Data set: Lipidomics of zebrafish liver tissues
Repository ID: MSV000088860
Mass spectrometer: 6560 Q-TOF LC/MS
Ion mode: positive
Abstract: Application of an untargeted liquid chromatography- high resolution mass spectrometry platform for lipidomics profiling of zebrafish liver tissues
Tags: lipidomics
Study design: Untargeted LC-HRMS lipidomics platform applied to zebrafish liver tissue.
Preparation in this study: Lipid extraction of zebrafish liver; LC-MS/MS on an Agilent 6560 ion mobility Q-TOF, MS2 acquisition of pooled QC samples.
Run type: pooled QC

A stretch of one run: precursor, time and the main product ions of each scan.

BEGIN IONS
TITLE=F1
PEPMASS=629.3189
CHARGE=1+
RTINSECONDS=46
629.3171 999
609.6299 122
545.1221 16
531.2076 24
464.9246 39
407.8844 24
383.9500 31
383.9174 16
382.9526 17
366.9725 14
350.1846 25
300.2008 67
286.1396 31
285.0007 41
284.9772 36
284.1745 27
89.0597 137
END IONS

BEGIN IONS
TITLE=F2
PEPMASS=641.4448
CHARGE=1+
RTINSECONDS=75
641.4417 61
390.2003 241
389.2040 999
354.8607 146
352.2165 49
333.1990 144
327.1118 189
313.2171 867
309.0609 193
252.1277 270
251.1239 787
216.9477 259
98.9725 158
END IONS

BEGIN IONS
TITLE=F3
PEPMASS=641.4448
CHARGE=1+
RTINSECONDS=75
641.4431 386
603.4510 65
390.2066 296
389.2093 270
369.1941 41
314.2198 204
313.2184 999
251.1247 227
END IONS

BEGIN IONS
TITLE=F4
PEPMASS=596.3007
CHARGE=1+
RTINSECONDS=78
589.1835 97
587.9103 121
514.1946 77
491.2223 41
476.9613 304
407.1711 101
389.2002 999
342.2341 270
313.2198 242
298.9549 201
251.1266 516
END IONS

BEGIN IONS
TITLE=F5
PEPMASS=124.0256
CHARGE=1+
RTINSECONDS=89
82.9980 999
60.3745 149
END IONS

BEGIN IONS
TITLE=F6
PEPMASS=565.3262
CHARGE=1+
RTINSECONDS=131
529.8824 84
359.8581 146
184.0721 282
104.1058 999
END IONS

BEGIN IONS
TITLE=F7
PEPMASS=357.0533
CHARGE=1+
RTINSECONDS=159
342.0127 360
341.0189 95
325.9868 217
324.9851 595
271.1854 49
271.1631 256
219.1370 295
207.1374 237
204.1831 95
153.1275 59
111.0771 462
108.0942 236
81.0671 191
73.0453 999
END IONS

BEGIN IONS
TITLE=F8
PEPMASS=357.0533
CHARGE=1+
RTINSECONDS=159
357.0512 138
342.0131 59
341.0157 999
339.1951 55
300.2046 152
226.1465 239
192.1822 333
171.0992 187
150.1357 263
110.1072 248
109.0950 189
99.0801 336
END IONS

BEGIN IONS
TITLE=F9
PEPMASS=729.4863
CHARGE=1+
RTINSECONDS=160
709.2040 185
610.1475 177
522.7692 119
436.3048 120
435.2989 999
329.1555 278
317.1113 49
229.1030 202
73.0753 230
END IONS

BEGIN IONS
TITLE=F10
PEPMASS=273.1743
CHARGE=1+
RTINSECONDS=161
197.1831 57
197.1339 999
186.1036 146
174.1365 150
END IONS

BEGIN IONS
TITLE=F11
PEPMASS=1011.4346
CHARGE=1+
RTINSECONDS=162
600.1142 44
599.1180 580
597.3939 54
436.3008 205
435.3001 999
434.9764 72
434.2942 67
134.0769 112
END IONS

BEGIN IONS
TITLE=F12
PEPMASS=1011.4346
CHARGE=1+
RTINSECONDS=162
757.3902 49
600.1132 102
599.1144 462
435.3017 999
END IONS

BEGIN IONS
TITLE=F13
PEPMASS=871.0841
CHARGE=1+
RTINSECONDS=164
753.4183 69
588.1800 86
582.6612 77
455.1731 100
438.1906 107
295.9637 231
295.2426 196
294.9511 999
238.1131 45
227.1821 116
END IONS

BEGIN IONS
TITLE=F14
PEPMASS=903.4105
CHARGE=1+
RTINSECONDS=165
661.2756 133
654.0728 69
633.3687 48
438.1886 71
437.1910 999
327.9182 123
123.0414 255
73.0635 133
64.9787 73
END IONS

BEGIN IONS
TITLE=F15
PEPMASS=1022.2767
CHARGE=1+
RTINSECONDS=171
1006.2818 160
1006.2322 196
1005.2419 999
840.1148 55
465.2770 43
430.1158 133
385.0882 138
349.2183 44
237.0699 144
193.0480 85
149.0255 48
END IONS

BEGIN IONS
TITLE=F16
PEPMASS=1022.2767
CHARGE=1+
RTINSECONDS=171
1022.2759 386
1006.2535 75
1005.2448 999
928.7164 58
550.0087 103
END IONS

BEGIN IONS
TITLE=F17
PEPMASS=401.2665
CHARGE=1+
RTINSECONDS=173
327.1649 328
319.1838 358
283.2635 245
269.8683 128
240.2280 334
159.1177 433
139.0736 235
121.0629 999
104.9927 250
91.0574 534
END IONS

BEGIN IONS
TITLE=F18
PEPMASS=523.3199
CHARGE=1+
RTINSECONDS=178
523.3133 999
481.2783 167
480.2674 310
463.2183 179
462.2632 96
452.3320 134
398.6917 156
393.2178 97
379.1450 36
379.1252 157
359.1557 22
359.1004 154
353.1883 140
308.0636 90
255.2387 85
249.0973 149
202.9320 259
165.0896 142
133.0868 92
121.0501 150
111.0763 69
81.0679 29
END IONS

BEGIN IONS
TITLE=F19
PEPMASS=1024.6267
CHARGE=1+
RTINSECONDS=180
1024.6200 999
1008.6184 101
1007.5821 28
1007.5117 57
885.4531 40
855.6411 95
691.2936 38
373.2115 73
97.0632 44
87.0412 235
END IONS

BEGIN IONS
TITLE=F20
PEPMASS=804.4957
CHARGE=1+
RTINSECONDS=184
804.4880 999
787.4579 247
683.4090 21
677.4091 84
640.8336 263
624.4418 338
565.3140 149
559.4761 112
520.3470 218
430.2294 103
403.2190 130
389.1458 93
307.1769 106
221.1393 129
89.0578 266
END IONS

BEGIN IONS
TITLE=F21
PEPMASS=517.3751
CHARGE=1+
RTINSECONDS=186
517.3712 999
500.3117 81
500.2299 39
389.2139 44
329.1394 81
252.1428 69
239.1310 26
218.1158 54
185.0730 64
184.0740 438
166.0931 81
132.1039 60
125.0955 43
123.0404 82
113.0942 82
104.1062 88
64.9771 50
END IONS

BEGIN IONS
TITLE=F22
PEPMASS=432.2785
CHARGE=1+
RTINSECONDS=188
414.3714 81
307.2409 50
307.1725 106
249.1448 44
209.1148 63
181.0831 62
175.1118 999
157.1013 41
130.0772 99
119.0839 60
106.0725 73
73.0650 719
71.0849 50
END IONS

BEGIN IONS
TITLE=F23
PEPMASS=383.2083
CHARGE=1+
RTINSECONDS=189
383.2056 438
365.2159 49
365.1442 45
348.3252 53
305.2439 62
303.1622 48
302.1482 61
301.1415 999
263.0692 108
259.1126 67
226.1462 50
104.9933 166
END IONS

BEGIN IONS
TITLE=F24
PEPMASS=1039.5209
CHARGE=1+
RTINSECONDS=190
1039.5150 999
1033.1534 105
1029.9224 79
924.4843 67
844.9467 98
777.4795 27
679.0217 56
564.3068 96
540.3020 49
185.1179 86
87.0454 68
END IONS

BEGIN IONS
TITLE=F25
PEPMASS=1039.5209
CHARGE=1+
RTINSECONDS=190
1039.5159 999
1004.6226 101
978.4213 25
806.4977 149
720.4481 94
506.2412 99
325.1790 95
306.0914 235
END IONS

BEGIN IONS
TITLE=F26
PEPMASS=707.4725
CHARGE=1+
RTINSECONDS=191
707.4671 999
689.4642 164
565.3146 47
535.2689 31
313.1633 20
283.0227 84
245.1375 44
229.1403 64
86.0964 212
END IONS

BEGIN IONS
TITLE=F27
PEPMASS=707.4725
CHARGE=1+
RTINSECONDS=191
707.4686 999
637.2672 182
631.4117 58
625.4034 45
564.2983 92
537.1427 144
350.2026 55
300.2231 83
236.1231 96
187.1004 85
141.0888 103
END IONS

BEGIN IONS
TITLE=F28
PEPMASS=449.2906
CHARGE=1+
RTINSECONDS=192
449.2872 999
431.2597 54
408.1343 143
378.2595 39
317.2575 29
207.0302 52
192.1096 83
159.1345 92
124.0793 197
121.0485 69
END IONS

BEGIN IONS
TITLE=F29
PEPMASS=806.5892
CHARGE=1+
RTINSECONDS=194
806.5834 999
789.5534 327
771.9824 131
566.3559 201
493.1740 112
341.2065 117
END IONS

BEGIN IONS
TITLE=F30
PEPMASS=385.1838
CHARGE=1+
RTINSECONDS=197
327.2455 576
325.2518 435
296.1526 207
191.1022 999
157.0983 550
END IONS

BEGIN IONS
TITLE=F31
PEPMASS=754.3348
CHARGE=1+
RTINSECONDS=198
622.2538 54
617.2526 53
591.3460 161
591.2123 130
590.3207 999
551.2772 43
531.2438 454
509.2007 106
490.2809 67
464.9632 90
407.2542 138
397.2368 79
309.2751 62
147.9810 58
END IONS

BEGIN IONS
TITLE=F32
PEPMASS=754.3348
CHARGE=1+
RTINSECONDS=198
754.3235 78
748.8044 84
736.3683 57
674.5309 83
592.1979 67
591.3203 295
591.1998 69
590.3207 999
531.2410 113
293.1372 93
215.1255 44
END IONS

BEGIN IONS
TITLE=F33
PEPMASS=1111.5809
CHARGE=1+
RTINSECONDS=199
1111.5754 999
586.2266 44
568.3377 70
544.3444 78
532.2545 24
104.1081 73
END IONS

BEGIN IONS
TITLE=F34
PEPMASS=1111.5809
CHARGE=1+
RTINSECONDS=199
1111.5734 999
590.3153 82
543.3352 20
542.3210 32
534.2689 38
337.1854 50
END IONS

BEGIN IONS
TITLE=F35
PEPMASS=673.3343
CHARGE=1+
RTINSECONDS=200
656.5107 212
613.3030 187
613.2242 66
609.3052 80
592.3396 150
591.3236 999
591.2252 42
568.3300 61
532.2529 130
531.2568 176
510.2053 199
490.3885 214
460.2845 92
429.1331 68
367.2645 111
263.0792 46
262.0797 70
225.1156 67
221.1396 62
184.0699 82
133.0847 247
113.1057 55
99.0426 145
75.0233 222
END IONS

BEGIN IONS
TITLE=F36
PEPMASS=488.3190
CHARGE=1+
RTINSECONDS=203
488.3146 271
392.3524 53
391.3416 999
357.2763 41
232.1647 48
195.1206 61
146.9812 81
133.0821 50
104.1060 246
89.0569 58
END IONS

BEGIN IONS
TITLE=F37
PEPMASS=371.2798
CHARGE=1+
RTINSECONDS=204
371.2757 999
344.2065 118
340.0373 45
281.0489 98
268.2555 155
267.9999 92
266.9997 32
259.1569 66
188.1434 44
163.1443 48
85.0302 13
73.0454 36
END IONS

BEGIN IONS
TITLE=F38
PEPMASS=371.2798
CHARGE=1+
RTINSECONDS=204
371.2771 999
355.0730 71
315.2644 33
309.1844 62
268.2592 39
229.1875 40
133.0617 74
77.0390 123
73.0445 50
END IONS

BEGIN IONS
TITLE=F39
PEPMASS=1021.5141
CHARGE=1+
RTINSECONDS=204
1021.5041 999
964.4464 34
912.5660 100
822.4589 48
520.3365 338
495.3313 74
233.1715 150
104.1060 302
END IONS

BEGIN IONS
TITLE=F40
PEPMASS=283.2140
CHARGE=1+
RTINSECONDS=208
265.2526 494
247.2384 755
239.1841 194
227.1444 339
213.1302 401
209.0789 71
181.1019 221
171.1122 324
163.1453 922
107.0842 794
95.0841 183
60.0815 999
END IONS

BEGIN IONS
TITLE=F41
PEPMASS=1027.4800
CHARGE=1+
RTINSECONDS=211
1027.4758 999
1010.5256 84
913.9962 88
558.2237 115
550.2861 170
542.3210 68
500.2650 113
437.3097 77
360.3531 132
355.1688 149
104.1074 71
82.0617 150
END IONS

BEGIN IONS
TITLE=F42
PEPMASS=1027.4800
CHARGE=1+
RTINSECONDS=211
1027.4723 999
997.6397 114
988.2007 119
978.3535 218
700.3528 63
104.1043 263
END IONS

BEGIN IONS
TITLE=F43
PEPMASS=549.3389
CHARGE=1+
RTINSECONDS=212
549.3403 394
507.2433 138
489.2289 116
471.2495 73
467.3378 89
433.1411 112
427.2826 78
409.2669 183
324.2815 232
324.1562 50
248.1690 999
217.0917 92
199.0788 228
145.9991 74
124.9993 108
106.1108 323
104.9961 133
104.1083 136
89.0584 202
END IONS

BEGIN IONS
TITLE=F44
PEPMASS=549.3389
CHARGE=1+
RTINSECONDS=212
531.3721 148
507.2490 999
506.2263 268
505.2764 170
491.2143 116
489.2339 171
467.3171 91
324.2866 349
315.1605 72
248.1657 309
237.1083 124
227.1823 292
225.0699 137
164.0070 539
125.0020 168
64.9777 235
END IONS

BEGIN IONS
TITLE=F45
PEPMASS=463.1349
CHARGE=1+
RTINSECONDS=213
371.1003 80
356.0697 63
355.0677 339
341.0167 94
298.0839 100
297.0829 281
282.0526 98
281.0508 999
266.9985 60
224.0656 42
223.0634 719
207.0314 127
150.0432 42
149.0439 247
73.0467 51
END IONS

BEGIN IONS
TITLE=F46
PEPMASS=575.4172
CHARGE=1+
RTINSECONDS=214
575.4194 999
529.3461 59
518.3206 475
517.3065 63
515.3453 104
413.2910 79
412.1650 137
388.2418 92
386.2443 32
359.7308 48
350.1591 72
319.0893 117
270.1716 60
248.1660 130
180.1084 182
END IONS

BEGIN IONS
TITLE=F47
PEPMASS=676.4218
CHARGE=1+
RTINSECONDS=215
676.4168 999
663.3327 35
659.4097 61
658.3711 25
618.3902 48
617.3407 139
617.3041 69
594.3466 44
593.3376 130
563.8954 43
536.3563 112
535.3580 85
518.3353 52
515.3248 70
347.1842 92
184.0740 305
135.0764 67
END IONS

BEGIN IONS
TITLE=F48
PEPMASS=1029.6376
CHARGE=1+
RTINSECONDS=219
1029.6307 151
1013.6549 283
544.3353 152
535.2924 127
534.3510 478
534.2963 999
519.3188 74
518.3214 604
475.2140 303
347.3335 80
104.1057 465
86.0959 195
END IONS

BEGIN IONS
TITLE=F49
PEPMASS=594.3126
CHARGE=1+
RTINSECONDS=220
594.3082 999
476.2170 149
354.2143 105
297.0813 92
184.0733 442
136.9333 80
104.1079 251
END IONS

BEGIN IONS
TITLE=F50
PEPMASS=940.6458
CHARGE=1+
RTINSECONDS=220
487.3498 565
454.2941 643
437.2870 57
436.2781 80
347.3372 78
346.3338 999
345.3187 78
313.2720 212
END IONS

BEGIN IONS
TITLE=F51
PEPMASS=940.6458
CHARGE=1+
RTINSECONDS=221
940.6339 297
488.3579 184
487.3514 999
455.2920 44
454.2911 448
436.2791 72
346.3328 429
END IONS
